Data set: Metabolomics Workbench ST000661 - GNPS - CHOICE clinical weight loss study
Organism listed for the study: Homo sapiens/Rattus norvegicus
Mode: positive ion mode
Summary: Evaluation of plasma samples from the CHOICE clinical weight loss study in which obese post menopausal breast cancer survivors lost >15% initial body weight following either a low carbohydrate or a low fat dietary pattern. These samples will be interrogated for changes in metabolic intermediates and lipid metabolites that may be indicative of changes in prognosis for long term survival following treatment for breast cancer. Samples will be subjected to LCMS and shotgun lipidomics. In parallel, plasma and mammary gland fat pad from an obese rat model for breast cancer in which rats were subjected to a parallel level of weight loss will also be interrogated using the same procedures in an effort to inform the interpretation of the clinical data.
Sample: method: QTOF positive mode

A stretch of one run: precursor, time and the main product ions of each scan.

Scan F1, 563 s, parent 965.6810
* 195.0366 -> 1000
* 277.2182 -> 129
* 575.5054 -> 125
* 577.5193 -> 298
* 589.4814 -> 228
* 615.4966 -> 456
* 618.5191 -> 137
* 654.5551 -> 136
* 948.7729 -> 451
* 965.6907 -> 773

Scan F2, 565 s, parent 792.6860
* 184.0735 -> 55
* 492.4074 -> 77
* 493.4190 -> 85
* 494.4205 -> 63
* 495.4305 -> 101
* 602.5105 -> 50
* 603.5266 -> 101
* 605.5375 -> 96
* 775.6640 -> 104
* 792.6930 -> 1000

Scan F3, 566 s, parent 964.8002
* 277.2178 -> 55
* 601.5182 -> 152
* 603.5366 -> 74
* 615.4987 -> 239
* 617.5141 -> 127
* 653.5516 -> 72
* 665.5128 -> 173
* 667.5306 -> 78
* 947.7747 -> 515
* 964.7903 -> 1000

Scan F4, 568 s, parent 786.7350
* 184.0730 -> 513
* 268.2619 -> 35
* 479.4155 -> 71
* 489.3983 -> 35
* 506.4954 -> 45
* 599.5042 -> 42
* 600.5067 -> 37
* 601.5150 -> 43
* 769.6348 -> 42
* 786.7352 -> 1000

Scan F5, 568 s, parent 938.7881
* 573.4917 -> 246
* 599.5046 -> 373
* 601.5201 -> 283
* 603.5353 -> 293
* 615.5009 -> 222
* 617.5163 -> 184
* 639.4988 -> 276
* 641.5146 -> 168
* 744.6212 -> 413
* 921.7555 -> 1000

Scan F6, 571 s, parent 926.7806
* 599.5076 -> 67
* 601.5219 -> 28
* 616.5061 -> 27
* 629.5151 -> 145
* 643.5247 -> 29
* 891.7169 -> 26
* 908.7803 -> 28
* 909.7668 -> 75
* 919.7396 -> 190
* 926.7845 -> 1000

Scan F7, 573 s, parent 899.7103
* 601.5162 -> 106
* 602.5222 -> 89
* 603.5361 -> 305
* 604.5408 -> 89
* 605.5418 -> 90
* 614.4857 -> 71
* 615.4930 -> 184
* 616.5010 -> 88
* 617.5139 -> 1000
* 619.5269 -> 138

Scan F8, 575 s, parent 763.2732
* 184.0738 -> 87
* 463.3841 -> 103
* 465.3921 -> 329
* 467.4112 -> 720
* 491.4125 -> 706
* 506.5179 -> 108
* 575.5026 -> 1000
* 575.5361 -> 115
* 577.5107 -> 116
* 658.9785 -> 123

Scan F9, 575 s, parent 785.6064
* 184.0742 -> 78
* 264.2703 -> 215
* 265.2753 -> 119
* 280.2626 -> 21
* 502.5005 -> 70
* 503.5022 -> 122
* 547.5152 -> 42
* 769.6273 -> 129
* 783.1085 -> 32
* 785.6018 -> 1000

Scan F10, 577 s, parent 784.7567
* 184.0736 -> 13
* 262.2530 -> 34
* 264.2692 -> 318
* 280.2638 -> 19
* 500.4818 -> 16
* 502.4988 -> 222
* 528.5174 -> 10
* 546.5239 -> 8
* 782.2662 -> 7
* 784.7548 -> 1000

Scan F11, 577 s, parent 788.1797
* 184.0720 -> 126
* 262.2528 -> 69
* 264.2701 -> 1000
* 264.2928 -> 189
* 265.2738 -> 425
* 266.2773 -> 316
* 280.2680 -> 218
* 502.4973 -> 268
* 504.5110 -> 129
* 505.5068 -> 86

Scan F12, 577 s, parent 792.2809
* 491.4097 -> 430
* 492.4131 -> 741
* 493.4246 -> 504
* 494.4296 -> 777
* 520.4444 -> 176
* 574.4905 -> 213
* 576.5058 -> 146
* 601.5195 -> 295
* 602.5226 -> 1000
* 774.6678 -> 165

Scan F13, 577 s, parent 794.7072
* 492.4127 -> 52
* 493.4177 -> 121
* 494.4201 -> 155
* 495.4301 -> 172
* 496.4356 -> 131
* 497.4396 -> 54
* 603.5269 -> 63
* 604.5306 -> 128
* 605.5326 -> 134
* 794.7056 -> 1000

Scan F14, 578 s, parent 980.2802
* 221.0831 -> 105
* 281.0494 -> 79
* 355.0718 -> 104
* 355.0839 -> 64
* 429.0993 -> 74
* 503.1059 -> 160
* 603.5250 -> 112
* 643.5300 -> 121
* 645.5154 -> 81
* 980.2787 -> 1000

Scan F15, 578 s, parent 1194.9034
* 339.2902 -> 9
* 568.3648 -> 10
* 568.3893 -> 7
* 570.3962 -> 19
* 625.5199 -> 203
* 627.5311 -> 27
* 766.5389 -> 181
* 768.5538 -> 18
* 1176.8942 -> 20
* 1194.9043 -> 1000

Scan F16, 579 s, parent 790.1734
* 481.4244 -> 438
* 491.4103 -> 814
* 493.4240 -> 1000
* 517.4251 -> 433
* 519.4407 -> 420
* 561.4905 -> 246
* 573.4792 -> 235
* 575.5047 -> 612
* 601.5194 -> 790
* 603.5408 -> 294

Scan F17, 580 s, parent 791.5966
* 491.4105 -> 567
* 492.4142 -> 830
* 493.4266 -> 682
* 494.4302 -> 984
* 518.4300 -> 501
* 574.4911 -> 378
* 576.5073 -> 594
* 601.5195 -> 361
* 602.5236 -> 1000
* 604.5397 -> 401

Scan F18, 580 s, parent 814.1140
* 184.0756 -> 538
* 265.2688 -> 327
* 467.4182 -> 355
* 491.4154 -> 1000
* 492.4099 -> 526
* 493.4315 -> 567
* 494.4214 -> 710
* 574.4906 -> 350
* 576.5053 -> 607
* 602.5280 -> 403

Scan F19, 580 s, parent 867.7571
* 520.4459 -> 98
* 545.4577 -> 237
* 546.4617 -> 370
* 569.4585 -> 320
* 570.4616 -> 545
* 593.5153 -> 139
* 594.5182 -> 290
* 599.5032 -> 487
* 600.5089 -> 1000
* 850.7037 -> 429

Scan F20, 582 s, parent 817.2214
* 263.2368 -> 40
* 517.4254 -> 155
* 519.4415 -> 1000
* 521.4564 -> 96
* 545.4562 -> 38
* 547.4723 -> 75
* 571.4721 -> 75
* 599.5043 -> 644
* 601.5189 -> 152
* 799.6818 -> 255

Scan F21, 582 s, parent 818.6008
* 518.4290 -> 158
* 519.4390 -> 553
* 520.4451 -> 1000
* 521.4483 -> 911
* 599.5029 -> 166
* 600.5068 -> 558
* 601.5104 -> 785
* 602.5224 -> 145
* 603.5230 -> 195
* 801.6883 -> 616

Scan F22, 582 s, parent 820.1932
* 519.4379 -> 331
* 520.4433 -> 760
* 521.4482 -> 1000
* 522.4514 -> 662
* 600.5060 -> 405
* 601.5062 -> 582
* 602.5141 -> 684
* 603.5308 -> 137
* 604.5282 -> 147
* 802.6923 -> 468

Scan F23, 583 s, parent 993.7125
* 116.9679 -> 83
* 195.0368 -> 897
* 599.5025 -> 31
* 603.5592 -> 48
* 617.5151 -> 52
* 631.5210 -> 63
* 652.5364 -> 89
* 930.7699 -> 34
* 976.8071 -> 96
* 993.7164 -> 1000

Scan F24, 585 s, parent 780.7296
* 467.4108 -> 594
* 481.4236 -> 438
* 482.4298 -> 751
* 483.4333 -> 605
* 493.4233 -> 682
* 506.4313 -> 535
* 507.4350 -> 450
* 521.4551 -> 1000
* 549.4866 -> 739
* 577.5161 -> 898

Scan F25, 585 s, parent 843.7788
* 545.4587 -> 626
* 546.4622 -> 1000
* 547.4738 -> 366
* 548.4774 -> 614
* 572.4785 -> 181
* 597.4901 -> 252
* 598.4937 -> 587
* 599.5052 -> 241
* 600.5085 -> 551
* 826.7034 -> 734

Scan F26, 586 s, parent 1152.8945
* 361.2764 -> 105
* 364.2633 -> 77
* 428.3638 -> 13
* 429.3721 -> 14
* 484.2811 -> 17
* 570.3892 -> 38
* 583.5055 -> 60
* 706.5286 -> 9
* 724.5289 -> 339
* 1152.8959 -> 1000

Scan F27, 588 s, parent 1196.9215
* 341.3059 -> 16
* 428.3672 -> 12
* 429.3752 -> 8
* 570.3887 -> 25
* 627.5355 -> 352
* 767.5828 -> 8
* 768.5551 -> 295
* 1196.9220 -> 1000

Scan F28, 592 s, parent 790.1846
* 184.0740 -> 248
* 264.2800 -> 357
* 265.2739 -> 119
* 492.4135 -> 243
* 492.5269 -> 162
* 495.4489 -> 163
* 504.5122 -> 328
* 519.4499 -> 1000

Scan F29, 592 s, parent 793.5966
* 494.4292 -> 225
* 495.4416 -> 621
* 496.4451 -> 873
* 519.4418 -> 537
* 520.4456 -> 884
* 547.4730 -> 219
* 548.4761 -> 421
* 575.5043 -> 439
* 576.5080 -> 1000
* 604.5385 -> 353

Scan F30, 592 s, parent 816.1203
* 184.0767 -> 344
* 263.2526 -> 93
* 264.2674 -> 66
* 265.2705 -> 93
* 517.4323 -> 74
* 518.4210 -> 130
* 519.4316 -> 149
* 601.5377 -> 100
* 604.0243 -> 80
* 797.6597 -> 1000
